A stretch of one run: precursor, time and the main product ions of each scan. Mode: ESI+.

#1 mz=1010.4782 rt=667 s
ProductMz|Int.
345.156|9
259.117|12
255.123|5
241.107|13
183.101|3
173.081|8
169.086|15
155.070|100
97.065|11
87.044|9
83.049|31

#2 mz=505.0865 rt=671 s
ProductMz|Int.
489.055|4
418.995|100
402.964|15
400.984|12
167.055|34
149.045|12
91.057|42

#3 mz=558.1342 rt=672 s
ProductMz|Int.
489.055|33
418.995|100
415.037|17
400.984|10
359.028|42
357.049|16
344.976|17
301.040|12
299.061|16
285.009|40
225.043|22
223.064|33
167.055|23
91.057|53

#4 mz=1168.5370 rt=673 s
ProductMz|Int.
345.155|8
327.143|4
259.117|11
255.122|5
241.107|16
173.081|8
169.086|11
155.070|100
87.044|9
83.049|21

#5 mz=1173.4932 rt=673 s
ProductMz|Int.
1173.493|31
625.248|5
553.223|7
539.209|7
467.187|8
453.173|19
381.153|12
367.137|37
299.110|6
295.115|22
281.099|100
213.073|8
209.078|12
195.063|61

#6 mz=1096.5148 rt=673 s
ProductMz|Int.
359.169|4
345.154|6
327.144|4
273.133|4
259.117|10
255.123|7
241.107|12
173.081|9
169.086|19
155.070|100
101.060|6
97.065|4
87.044|11
83.049|40

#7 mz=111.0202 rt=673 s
ProductMz|Int.
97.010|53
88.004|100
87.004|3

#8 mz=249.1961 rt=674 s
ProductMz|Int.
249.196|61
232.128|35
203.089|6
189.073|9
176.065|3
175.058|8
156.138|15
130.159|100
100.076|3

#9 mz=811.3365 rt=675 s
ProductMz|Int.
811.336|100
725.300|11
639.262|13
553.225|19
539.211|6
467.189|29
453.173|17
381.152|36
367.136|36
295.115|47
281.099|81
209.078|19
195.063|58

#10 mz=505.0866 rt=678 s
ProductMz|Int.
489.055|5
418.995|100
402.964|14
400.984|11
287.017|8
219.174|6
167.055|31
156.011|7
149.045|11
91.057|41

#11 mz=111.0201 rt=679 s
ProductMz|Int.
106.015|3
97.010|53
88.004|100

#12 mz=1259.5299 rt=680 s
ProductMz|Int.
1259.532|20
625.246|5
553.223|5
539.211|9
467.190|8
453.173|19
381.152|14
367.136|47
299.110|8
295.115|27
281.099|100
213.073|8
209.078|13
195.063|63

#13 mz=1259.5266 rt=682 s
ProductMz|Int.
1259.521|24
1203.404|5
791.827|4
539.207|8
495.825|5
469.008|5
453.172|27
432.926|5
417.654|5
367.137|44
295.115|7
281.099|100
195.063|51
120.906|4

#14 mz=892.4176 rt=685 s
ProductMz|Int.
345.155|4
259.118|4
255.122|6
241.107|12
173.081|4
169.086|28
155.070|100
87.044|5
83.049|57

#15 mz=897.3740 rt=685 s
ProductMz|Int.
897.373|100
811.338|9
725.297|10
639.264|14
553.225|18
539.209|10
467.189|21
453.173|17
381.152|32
367.137|40
295.115|41
281.099|86
209.078|19
195.063|60

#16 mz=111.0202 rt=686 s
ProductMz|Int.
97.010|52
88.004|100

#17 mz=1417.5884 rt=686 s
ProductMz|Int.
1417.601|7
711.284|5
625.249|6
539.208|10
453.173|21
385.145|4
367.137|42
299.110|7
281.099|100
213.073|7
195.063|60

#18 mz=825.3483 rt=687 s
ProductMz|Int.
825.338|100
653.277|13
567.240|15
481.206|11
467.188|20
395.166|13
381.152|24
367.136|19
309.130|20
295.115|46
281.099|51
209.078|22
195.063|38
184.073|22

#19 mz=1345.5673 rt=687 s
ProductMz|Int.
1345.571|14
553.226|7
539.209|9
467.189|9
453.173|19
385.147|4
381.153|15
367.137|47
299.108|8
295.114|22
281.099|100
213.073|8
209.078|11
195.063|65

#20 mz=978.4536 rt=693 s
ProductMz|Int.
345.154|4
327.143|3
259.117|4
241.107|13
173.081|4
169.086|15
155.070|100
87.044|4
83.049|32

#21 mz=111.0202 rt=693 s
ProductMz|Int.
97.010|57
88.004|100
87.004|3

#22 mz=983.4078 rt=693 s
ProductMz|Int.
983.409|83
897.377|6
725.297|8
639.261|15
553.226|17
539.210|12
467.189|21
453.174|20
381.152|26
367.136|47
295.115|40
281.099|100
209.078|17
195.063|66

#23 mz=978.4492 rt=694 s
ProductMz|Int.
345.154|4
327.143|3
259.117|4
255.123|7
241.107|12
173.081|4
169.086|35
155.070|100
87.044|4
83.049|71

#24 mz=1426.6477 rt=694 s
ProductMz|Int.
345.154|8
327.143|5
259.117|9
255.122|3
241.107|16
173.081|6
169.086|8
155.070|100
87.044|7
83.049|15

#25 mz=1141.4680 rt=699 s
ProductMz|Int.
1141.468|24
883.360|4
797.315|5
711.288|6
625.247|12
539.211|13
453.173|29
367.136|52
281.099|100
195.063|58

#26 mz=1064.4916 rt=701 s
ProductMz|Int.
327.143|4
259.118|4
255.123|4
241.107|14
169.086|19
155.070|100
87.044|4
83.049|46

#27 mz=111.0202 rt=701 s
ProductMz|Int.
97.010|58
88.004|100
87.004|4

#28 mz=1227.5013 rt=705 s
ProductMz|Int.
1227.503|16
797.322|5
711.284|6
625.249|10
539.210|13
453.173|26
367.137|49
281.099|100
195.063|66

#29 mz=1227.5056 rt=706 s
ProductMz|Int.
1227.495|17
711.283|6
625.248|11
539.211|17
453.174|22
367.136|49
281.099|100
195.063|57

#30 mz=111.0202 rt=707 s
ProductMz|Int.
97.010|53
88.004|100
87.004|3

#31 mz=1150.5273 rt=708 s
ProductMz|Int.
345.154|4
327.144|5
259.116|4
255.123|5
241.107|14
169.086|20
155.070|100
87.044|4
83.049|39

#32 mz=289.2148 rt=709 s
ProductMz|Int.
289.214|72
271.205|37
253.195|7
243.210|9
215.143|28
197.132|5
187.112|7
159.117|5
145.101|6
133.101|8
119.086|5
109.101|9
95.086|5
85.065|100

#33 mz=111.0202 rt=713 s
ProductMz|Int.
97.010|55
88.004|100
87.004|3

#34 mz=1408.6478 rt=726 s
ProductMz|Int.
327.144|8
259.119|5
255.123|6
241.107|18
169.086|30
155.070|100
83.049|44

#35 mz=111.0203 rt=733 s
ProductMz|Int.
97.010|56
88.004|100
87.004|4

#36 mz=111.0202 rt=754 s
ProductMz|Int.
97.010|56
88.004|100
87.004|3

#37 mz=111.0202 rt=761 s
ProductMz|Int.
97.010|56
88.004|100

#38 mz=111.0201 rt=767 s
ProductMz|Int.
106.015|4
97.010|59
88.004|100
87.004|4

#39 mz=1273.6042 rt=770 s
ProductMz|Int.
637.306|78
581.243|100
525.180|44
469.117|14
393.086|19
337.024|40
239.047|6
147.117|9
83.049|7

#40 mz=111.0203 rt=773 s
ProductMz|Int.
97.010|59
88.004|100

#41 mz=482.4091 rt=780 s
ProductMz|Int.
283.175|34
219.174|100
203.143|3
177.112|12
133.086|39
89.060|60

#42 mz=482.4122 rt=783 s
ProductMz|Int.
283.175|58
239.149|5
219.174|66
195.123|4
177.112|21
133.086|67
89.060|100

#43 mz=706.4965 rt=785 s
ProductMz|Int.
663.453|37
607.392|60
551.328|56
495.266|100
439.203|55
383.141|27
327.077|10

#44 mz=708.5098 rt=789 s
ProductMz|Int.
708.512|10
663.453|47
609.401|8
607.393|54
553.334|3
551.328|50
497.273|11
496.269|8
495.266|100
440.206|8
439.203|59
383.140|29
327.079|15

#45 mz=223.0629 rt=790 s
ProductMz|Int.
223.064|100
209.012|6
207.032|8
176.984|2
93.872|1
91.058|6

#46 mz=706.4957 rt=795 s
ProductMz|Int.
663.453|29
607.392|53
551.329|47
495.266|100
439.203|52
383.141|24
357.067|10
355.070|12
327.077|13
299.061|4
223.064|4
91.057|12

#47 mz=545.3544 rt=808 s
ProductMz|Int.
447.346|10
433.237|23
303.136|16
252.786|3
247.073|70
191.010|100
149.096|4
131.107|67

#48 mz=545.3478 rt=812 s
ProductMz|Int.
534.183|7
482.367|6
433.235|10
341.844|6
303.137|21
247.073|77
227.023|8
225.043|7
223.064|12
191.011|100
131.107|85

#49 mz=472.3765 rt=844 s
ProductMz|Int.
472.370|12
431.187|12
245.232|3
191.104|100

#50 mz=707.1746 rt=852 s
ProductMz|Int.
707.169|100
363.024|5
362.026|8
361.027|8
359.067|6
358.068|10
357.068|11
356.071|5
302.059|6
301.058|9
287.006|7
225.062|5
93.054|6
91.057|19

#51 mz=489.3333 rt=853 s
ProductMz|Int.
489.330|98
476.479|4
377.464|4
377.206|36
347.195|7
321.129|4
320.703|4
247.107|15
235.070|8
230.781|4
217.060|100
177.994|3
171.099|64

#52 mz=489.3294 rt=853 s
ProductMz|Int.
489.330|92
377.209|33
347.196|14
321.125|6
303.294|4
265.062|8
247.107|7
235.071|13
217.060|100
171.099|76
153.089|4

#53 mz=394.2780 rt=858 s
ProductMz|Int.
394.277|24
362.251|100
344.241|35
152.053|14

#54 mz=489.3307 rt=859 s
ProductMz|Int.
489.330|100
377.207|46
347.196|15
247.107|8
241.109|4
235.071|7
217.060|94
171.099|77
133.100|4

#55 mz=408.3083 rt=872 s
ProductMz|Int.
376.267|6
266.172|23
250.178|86
248.163|7
221.175|27
206.151|16
192.136|9
178.120|23
164.104|9
150.089|9
136.073|10
108.042|10
94.026|38
81.019|100

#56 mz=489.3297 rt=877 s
ProductMz|Int.
489.329|77
452.827|5
377.207|44
347.196|11
247.105|7
217.060|100
171.099|60
80.086|5

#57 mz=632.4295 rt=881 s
ProductMz|Int.
544.684|4
503.279|100
447.215|55
391.156|22
373.143|8
359.129|6
341.116|6
241.086|28
209.761|3
96.018|3

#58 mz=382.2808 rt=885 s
ProductMz|Int.
382.277|24
350.251|100
332.240|31
322.256|12
152.053|6
87.044|41

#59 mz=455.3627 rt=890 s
ProductMz|Int.
412.324|100
216.105|15
188.110|5
187.078|9
186.095|66
159.084|6
154.122|7
101.071|22

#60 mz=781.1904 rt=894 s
ProductMz|Int.
781.188|100
700.142|6
362.026|8
361.028|8
358.069|21
357.071|7
356.070|7
302.060|6
301.060|10
300.061|8
287.008|6
224.065|6
91.058|29
87.044|7

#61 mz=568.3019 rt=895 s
ProductMz|Int.
568.300|100
389.360|3
342.071|59
291.112|2
251.827|3
133.086|10
89.060|15

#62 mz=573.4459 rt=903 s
ProductMz|Int.
573.447|100
555.438|35
511.449|10
431.674|6
224.779|5
191.194|4
173.104|5
160.984|4
113.045|4
93.998|4
80.933|4

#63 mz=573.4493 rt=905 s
ProductMz|Int.
573.448|100
555.439|38
511.450|20
216.918|4
182.089|4

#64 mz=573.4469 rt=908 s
ProductMz|Int.
573.445|100
555.434|53
544.722|6
523.977|7
511.447|22

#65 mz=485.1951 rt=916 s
ProductMz|Int.
485.196|4
456.156|13
444.199|3
429.134|29
400.094|100

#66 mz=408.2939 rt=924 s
ProductMz|Int.
408.292|25
376.268|100
358.256|40
334.255|8
266.158|4
249.181|4
221.940|3
175.878|3
152.053|19
129.157|3
83.086|4

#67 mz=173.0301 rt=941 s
ProductMz|Int.
150.014|100
149.940|9
132.004|20
122.019|61
99.003|10
90.903|3

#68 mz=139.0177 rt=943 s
ProductMz|Int.
134.013|14
131.975|21
129.952|5
128.951|6
121.064|4
121.040|5
116.972|11
116.002|76
113.964|44
111.044|17
97.991|100
97.065|4
92.986|4
90.948|13

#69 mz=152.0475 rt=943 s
ProductMz|Int.
152.047|100
138.980|10
133.975|13
129.020|10
116.972|6
115.964|24
111.020|9
100.014|6
97.028|6
97.010|39
88.023|33
88.004|67
79.018|11
78.999|6

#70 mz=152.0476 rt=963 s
ProductMz|Int.
152.047|100
138.980|2
133.975|4
129.020|7
115.964|10
111.020|5
110.060|4
101.026|2
100.014|4
97.010|16
88.023|8
88.004|29
79.018|2
78.999|2

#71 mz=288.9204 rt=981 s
ProductMz|Int.
283.915|4
265.904|28
255.919|25
237.908|100
227.201|10
220.934|4
220.906|4
219.898|5
207.898|4
197.913|4
181.919|9
179.903|4
90.977|24
84.960|17
